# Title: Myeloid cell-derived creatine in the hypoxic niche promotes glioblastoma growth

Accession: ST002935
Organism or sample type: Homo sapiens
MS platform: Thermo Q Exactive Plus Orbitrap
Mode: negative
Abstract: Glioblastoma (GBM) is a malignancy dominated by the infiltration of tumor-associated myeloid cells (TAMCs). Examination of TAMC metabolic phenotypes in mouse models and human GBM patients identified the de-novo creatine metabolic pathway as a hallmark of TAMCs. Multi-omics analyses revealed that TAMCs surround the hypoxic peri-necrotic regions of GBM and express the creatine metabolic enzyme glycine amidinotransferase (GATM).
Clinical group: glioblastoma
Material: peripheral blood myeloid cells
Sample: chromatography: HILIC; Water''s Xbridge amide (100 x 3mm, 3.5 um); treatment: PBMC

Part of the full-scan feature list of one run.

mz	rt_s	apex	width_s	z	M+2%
98.967	10	9.9e4	86	-	-
136.040	12	2.3e4	19	-	-
253.217	14	2.1e4	33	-	-
122.043	14	1.5e4	15	-	-
174.008	18	2.1e4	14	-	-
198.976	20	3.1e4	23	-	-
155.083	20	1.9e4	12	-	-
141.062	20	1.9e4	42	-	-
243.027	25	3.3e4	147	-	-
299.006	27	2.3e4	49	-	-
418.018	27	2.0e4	14	-	-
212.928	29	2.2e4	46	-	-
119.986	29	1.9e4	27	-	-
194.989	29	1.8e4	23	-	-
119.000	31	1.1e5	27	-	-
141.023	31	2.7e4	12	-	-
202.988	31	1.9e4	37	-	-
173.082	31	1.7e4	14	-	-
328.901	33	2.3e4	100	-	-
181.072	33	2.0e4	16	-	-
109.004	35	6.9e4	166	-	-
122.025	35	4.5e4	42	-	-
159.965	35	3.2e4	19	-	-
155.083	35	1.7e4	8	-	-
202.026	37	1.8e4	15	-	-
156.998	41	1.4e5	59	-	-
119.049	41	7.0e4	15	-	-
156.938	41	2.5e4	78	-	-
203.023	41	2.1e4	23	-	-
119.031	43	2.5e5	38	-	-
118.041	43	2.1e4	11	-	-
120.057	45	2.8e4	54	-	-
133.992	45	2.1e4	15	-	-
157.051	45	2.1e4	36	-	-
96.922	45	2.1e4	46	-	-
174.829	45	1.7e4	19	-	-
156.986	46	3.4e4	13	-	-
391.978	46	2.8e4	67	-	-
146.025	46	2.5e4	25	-	-
60.020	48	6.8e4	19	-	-
